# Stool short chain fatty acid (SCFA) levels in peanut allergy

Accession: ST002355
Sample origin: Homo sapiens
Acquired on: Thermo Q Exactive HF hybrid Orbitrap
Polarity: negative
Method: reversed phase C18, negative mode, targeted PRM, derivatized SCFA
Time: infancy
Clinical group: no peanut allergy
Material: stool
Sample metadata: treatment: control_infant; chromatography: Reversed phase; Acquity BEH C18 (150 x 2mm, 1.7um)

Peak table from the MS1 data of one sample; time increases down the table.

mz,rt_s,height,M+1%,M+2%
424.819,480,6.2e3,-,-
235.991,480,1.8e4,-,-
311.169,480,9.5e3,-,-
248.999,480,8.1e3,-,-
174.998,480,7.9e3,-,-
271.042,480,7.2e3,-,-
229.132,480,2.2e4,-,-
384.995,480,7.6e3,-,-
292.987,480,7.0e3,-,-
350.013,480,1.4e4,-,-
168.030,480,1.3e4,-,-
208.984,480,8.4e3,-,-
183.007,480,6.5e3,-,-
170.987,481,1.2e4,-,-
159.102,481,1.2e4,-,-
166.926,481,1.1e4,-,-
346.105,481,8.0e3,-,-
287.913,481,7.9e3,-,-
251.015,481,1.0e4,-,-
322.124,481,2.2e4,-,-
253.011,481,1.8e4,-,-
305.120,481,1.4e4,-,-
190.993,481,1.2e4,-,-
233.004,481,1.2e4,-,-
298.996,481,1.2e4,-,-
289.012,482,2.4e4,-,-
368.130,482,2.4e4,-,-
307.032,482,2.0e4,-,-
299.016,482,1.9e4,-,-
303.008,482,1.6e4,-,-
403.113,483,2.4e4,-,-
302.899,483,2.1e4,-,-
399.010,483,2.1e4,-,-
364.135,483,1.9e4,-,-
313.032,483,1.5e4,-,-
452.924,483,2.4e4,-,-
263.157,483,1.6e4,-,-
263.005,483,1.6e4,-,-
188.933,483,1.6e4,-,-
361.998,483,1.5e4,-,-
371.107,483,1.3e4,-,-
209.112,484,2.2e4,-,-
335.034,484,2.0e4,-,-
349.013,484,2.0e4,-,-
152.996,484,1.1e4,-,-
334.026,484,2.3e4,-,-
289.100,484,2.1e4,-,-
196.984,484,2.1e4,-,-
182.101,484,2.0e4,-,-
375.879,484,1.8e4,-,-
448.204,484,2.3e4,-,-
170.987,484,1.5e4,-,-
154.995,484,1.2e4,-,-
446.907,484,2.0e4,-,-
196.947,484,1.9e4,-,-
164.895,484,1.5e4,-,-
180.899,484,1.2e4,-,-
173.003,485,2.4e4,-,-
197.808,485,2.4e4,-,-
168.030,485,1.5e4,-,-
192.890,485,1.2e4,-,-
282.950,485,1.2e4,-,-
214.995,485,1.7e4,-,-
265.890,485,1.6e4,-,-
150.946,485,1.3e4,-,-
194.057,485,1.0e4,-,-
174.914,485,1.0e4,-,-
317.023,485,8.9e3,-,-
182.900,485,2.4e4,-,-
304.915,485,1.5e4,-,-
320.977,485,1.3e4,-,-
232.932,485,1.3e4,-,-
186.929,485,1.2e4,-,-
329.839,485,1.2e4,-,-
342.825,485,8.8e3,-,-
171.066,485,7.5e3,-,-
153.868,485,6.3e3,-,-
153.933,486,1.5e4,-,-
162.838,486,1.4e4,-,-
298.997,486,1.1e4,-,-
228.990,486,1.0e4,-,-
250.145,486,8.5e3,-,-
219.009,486,8.5e3,-,-
184.896,486,7.0e3,-,-
207.025,486,6.4e3,-,-
241.892,486,1.6e4,-,-
173.829,486,1.5e4,-,-
365.111,486,1.4e4,-,-
170.833,486,1.4e4,-,-
199.805,486,1.3e4,-,-
317.831,486,8.9e3,-,-
199.097,486,5.6e3,-,-
171.830,486,1.9e4,-,-
202.986,486,1.8e4,-,-
319.105,486,1.3e4,-,-
259.934,486,9.9e3,-,-
226.900,486,9.3e3,-,-
151.039,486,8.6e3,-,-
159.102,486,7.9e3,-,-
259.817,486,1.2e4,-,-
216.937,486,1.2e4,-,-
196.885,486,8.7e3,-,-
234.158,486,7.3e3,-,-
201.906,487,1.3e4,-,-
168.836,487,1.1e4,-,-
267.848,487,2.0e4,-,-
293.885,487,1.6e4,-,-
233.947,487,8.9e3,-,-
194.906,487,7.7e3,-,-
209.919,487,7.6e3,-,-
358.996,487,7.0e3,-,-
287.017,487,9.5e3,-,-
315.834,487,8.6e3,-,-
176.817,487,2.5e4,-,-
279.904,487,1.6e4,-,-
361.873,487,1.5e4,-,-
277.877,487,1.4e4,-,-
299.920,487,1.4e4,-,-
250.995,487,1.3e4,-,-
356.831,487,1.1e4,-,-
173.081,487,8.8e3,-,-
391.002,487,8.1e3,-,-
335.014,487,7.3e3,-,-
292.909,487,6.9e3,-,-
161.913,487,6.5e3,-,-
302.899,488,1.2e4,-,-
249.964,488,9.5e3,-,-
373.011,488,9.4e3,-,-
241.883,488,2.2e4,-,-
215.014,488,9.2e3,-,-
219.045,488,8.6e3,-,-
265.109,488,1.6e4,-,-
326.989,488,1.5e4,-,-
467.287,488,1.3e4,-,-
324.993,488,1.3e4,-,-
292.035,488,1.3e4,-,-
233.004,488,1.2e4,-,-
166.926,488,1.2e4,-,-
283.947,488,1.1e4,-,-
297.037,488,9.0e3,-,-
290.108,488,8.9e3,-,-
191.019,488,8.5e3,-,-
195.811,488,2.3e4,-,-
235.861,488,2.2e4,-,-
312.173,488,1.9e4,-,-
238.995,488,1.7e4,-,-
317.057,488,1.7e4,-,-
166.014,488,1.5e4,-,-
213.104,488,1.2e4,-,-
307.023,488,1.1e4,-,-
158.892,488,1.1e4,-,-
303.028,489,2.4e4,-,-
168.989,489,1.5e4,-,-
305.007,489,1.4e4,-,-
285.017,489,1.4e4,-,-
333.899,489,9.6e3,-,-
400.015,489,1.6e4,-,-
299.016,489,1.6e4,-,-
263.005,489,1.3e4,-,-
189.889,489,1.2e4,-,-
443.866,489,1.0e4,-,-
351.970,489,2.5e4,-,-
289.100,489,2.2e4,-,-
240.929,489,1.9e4,-,-
239.015,489,1.8e4,-,-
154.918,489,1.8e4,-,-
236.979,489,1.7e4,-,-
162.019,489,1.5e4,-,-
180.812,489,1.2e4,-,-
313.124,490,2.5e4,-,-
269.006,490,2.4e4,-,-
333.035,490,2.3e4,-,-
334.026,490,2.1e4,-,-
403.113,490,2.0e4,-,-
199.002,490,1.8e4,-,-
485.184,490,1.7e4,-,-
198.922,490,1.7e4,-,-
162.998,490,1.3e4,-,-
174.996,490,1.2e4,-,-
186.888,490,1.1e4,-,-
232.944,490,2.0e4,-,-
190.993,490,1.9e4,-,-
371.107,490,1.9e4,-,-
187.038,490,1.8e4,-,-
301.124,490,1.8e4,-,-
218.989,490,1.8e4,-,-
309.140,490,1.8e4,-,-
166.907,490,1.8e4,-,-
207.005,490,1.7e4,-,-
305.034,490,1.5e4,-,-
264.935,490,1.5e4,-,-
368.890,490,1.5e4,-,-
292.011,490,1.3e4,-,-
361.999,490,1.3e4,-,-
449.135,490,1.2e4,-,-
353.130,490,1.2e4,-,-
204.989,490,2.0e4,-,-
484.181,490,1.8e4,-,-
334.998,490,1.8e4,-,-
229.874,490,1.7e4,-,-
263.157,490,1.7e4,-,-
187.888,490,1.6e4,-,-
395.021,490,1.4e4,-,-
178.993,490,1.3e4,-,-
235.990,491,2.2e4,-,-
170.987,491,1.9e4,-,-
299.920,491,1.7e4,-,-
203.014,491,1.5e4,-,-
161.893,491,9.9e3,-,-
236.999,491,2.5e4,-,-
241.883,491,2.3e4,-,-
283.914,491,2.0e4,-,-
267.010,491,1.9e4,-,-
181.976,491,1.6e4,-,-
160.841,491,1.4e4,-,-
282.950,491,1.4e4,-,-
327.974,491,1.3e4,-,-
363.029,491,1.3e4,-,-
320.977,491,2.0e4,-,-
159.893,491,1.9e4,-,-
335.034,491,1.8e4,-,-
241.892,491,1.8e4,-,-
304.914,491,1.6e4,-,-
336.082,491,1.3e4,-,-
287.017,491,1.2e4,-,-
184.895,491,1.0e4,-,-
192.890,491,8.4e3,-,-
233.947,492,1.2e4,-,-
250.145,492,1.1e4,-,-
150.946,492,1.0e4,-,-
315.834,492,1.2e4,-,-
170.986,492,1.1e4,-,-
237.925,492,1.0e4,-,-
286.088,492,9.3e3,-,-
318.979,493,2.3e4,-,-
354.151,493,1.6e4,-,-
269.042,493,1.1e4,-,-
288.937,493,9.0e3,-,-
231.008,493,7.4e3,-,-
236.759,493,7.4e3,-,-
217.029,493,6.3e3,-,-
178.050,493,1.9e4,-,-
171.102,493,8.6e3,-,-
186.888,493,8.3e3,-,-
351.132,493,7.7e3,-,-
494.121,493,6.3e3,-,-
154.990,493,5.9e3,-,-
315.128,493,8.7e3,-,-
283.947,493,8.6e3,-,-
226.928,493,6.6e3,-,-
265.890,494,1.5e4,-,-
313.032,494,9.4e3,-,-
219.009,494,9.0e3,-,-
188.933,494,7.1e3,-,-
292.909,494,6.1e3,-,-
214.995,494,1.5e4,-,-
292.011,494,7.0e3,-,-
427.042,494,6.4e3,-,-
352.988,494,5.5e3,-,-
247.924,494,1.2e4,-,-
330.900,494,8.7e3,-,-
207.051,494,7.1e3,-,-
285.037,494,6.3e3,-,-
322.161,494,1.9e4,-,-
162.838,494,1.1e4,-,-
228.964,494,8.8e3,-,-
436.878,494,7.3e3,-,-
445.112,495,1.8e4,-,-
164.928,495,9.9e3,-,-
304.918,495,8.7e3,-,-
265.031,495,6.8e3,-,-
189.870,495,6.1e3,-,-
332.923,495,5.5e3,-,-
309.857,495,1.1e4,-,-
240.991,495,8.9e3,-,-
316.135,495,7.7e3,-,-
309.871,495,6.7e3,-,-
193.932,495,1.2e4,-,-
154.928,495,9.8e3,-,-
170.987,495,8.9e3,-,-
181.011,495,5.8e3,-,-
323.910,495,5.5e3,-,-
225.916,495,5.5e3,-,-
405.001,495,5.4e3,-,-
184.889,495,1.0e4,-,-
168.030,495,9.2e3,-,-
159.102,495,5.5e3,-,-
194.906,496,9.4e3,-,-
185.027,496,6.0e3,-,-
183.007,496,5.9e3,-,-
485.222,496,1.8e4,-,-
170.987,496,8.4e3,-,-
259.856,496,6.7e3,-,-
295.021,496,5.4e3,-,-
203.844,496,9.9e3,-,-
271.042,496,8.5e3,-,-
361.014,497,7.0e3,-,-
287.913,497,5.8e3,-,-
220.984,497,5.4e3,-,-
165.894,497,1.4e4,-,-
221.842,497,6.3e3,-,-
295.882,497,5.3e3,-,-
168.980,497,5.3e3,-,-
401.006,497,5.8e3,-,-
299.027,498,2.1e4,-,-
363.043,498,7.8e3,-,-
310.161,498,7.6e3,-,-
280.094,498,7.4e3,-,-
185.006,498,7.2e3,-,-
187.007,498,6.4e3,-,-
242.875,498,6.2e3,-,-
186.998,498,6.1e3,-,-
333.899,499,6.9e3,-,-
343.023,499,5.5e3,-,-
352.989,499,5.4e3,-,-
187.873,499,1.0e4,-,-
343.118,499,8.6e3,-,-
231.008,499,6.2e3,-,-
405.018,499,6.1e3,-,-
235.004,499,5.8e3,-,-
436.878,499,5.7e3,-,-
259.084,499,2.1e4,-,-
311.017,499,6.9e3,-,-
252.994,499,6.0e3,-,-
291.884,499,5.7e3,-,-
251.822,499,6.9e3,-,-
255.922,499,5.7e3,-,-
321.912,499,5.6e3,-,-
356.831,500,1.0e4,-,-
190.993,500,9.6e3,-,-
267.909,500,9.4e3,-,-
170.987,500,8.1e3,-,-
320.904,500,6.2e3,-,-
158.082,500,6.5e3,-,-
297.017,500,5.4e3,-,-
214.145,501,9.7e3,-,-
295.022,501,6.0e3,-,-
305.918,501,5.5e3,-,-
293.126,501,2.0e4,-,-
385.977,501,1.5e4,-,-
207.025,501,7.2e3,-,-
292.909,501,6.1e3,-,-
213.113,502,7.2e3,-,-
280.116,502,6.8e3,-,-
263.015,502,5.9e3,-,-
254.917,502,5.6e3,-,-
185.027,502,5.5e3,-,-
349.938,502,2.1e4,-,-
235.992,502,1.3e4,-,-
395.035,502,7.4e3,-,-
298.888,502,6.8e3,-,-
185.006,502,6.1e3,-,-
235.004,502,6.0e3,-,-
352.175,502,5.6e3,-,-
170.987,503,8.3e3,-,-
226.928,503,6.4e3,-,-
207.005,503,5.4e3,-,-
322.161,504,1.7e4,-,-
166.926,504,1.2e4,-,-
338.100,504,8.3e3,-,-
267.027,504,6.1e3,-,-
212.911,504,5.9e3,-,-
307.875,504,5.8e3,-,-
309.871,504,5.6e3,-,-
201.054,504,5.6e3,-,-
152.978,504,5.5e3,-,-
327.860,504,5.5e3,-,-
339.909,504,5.4e3,-,-
239.093,504,1.8e4,-,-
170.833,504,1.7e4,-,-
231.008,504,6.9e3,-,-
318.875,504,6.3e3,-,-
354.984,504,5.6e3,-,-
259.856,504,5.6e3,-,-
213.873,504,5.4e3,-,-
355.862,504,5.5e3,-,-
238.047,505,7.3e3,-,-
311.017,505,6.1e3,-,-
235.004,505,5.8e3,-,-
453.094,505,1.0e4,-,-
388.171,505,1.1e4,-,-
207.051,506,6.2e3,-,-
387.011,506,6.3e3,-,-
337.116,506,6.6e3,-,-
467.287,506,5.8e3,-,-
385.152,506,5.7e3,-,-
182.977,506,5.8e3,-,-
170.987,507,8.6e3,-,-
190.993,507,8.2e3,-,-
189.889,507,7.4e3,-,-
256.847,507,6.3e3,-,-
294.074,507,6.2e3,-,-
291.189,507,5.5e3,-,-
320.904,507,5.3e3,-,-
316.135,507,6.2e3,-,-
329.044,507,6.0e3,-,-
173.118,507,6.0e3,-,-
436.878,507,5.4e3,-,-
218.963,507,5.4e3,-,-
222.195,508,1.1e4,-,-
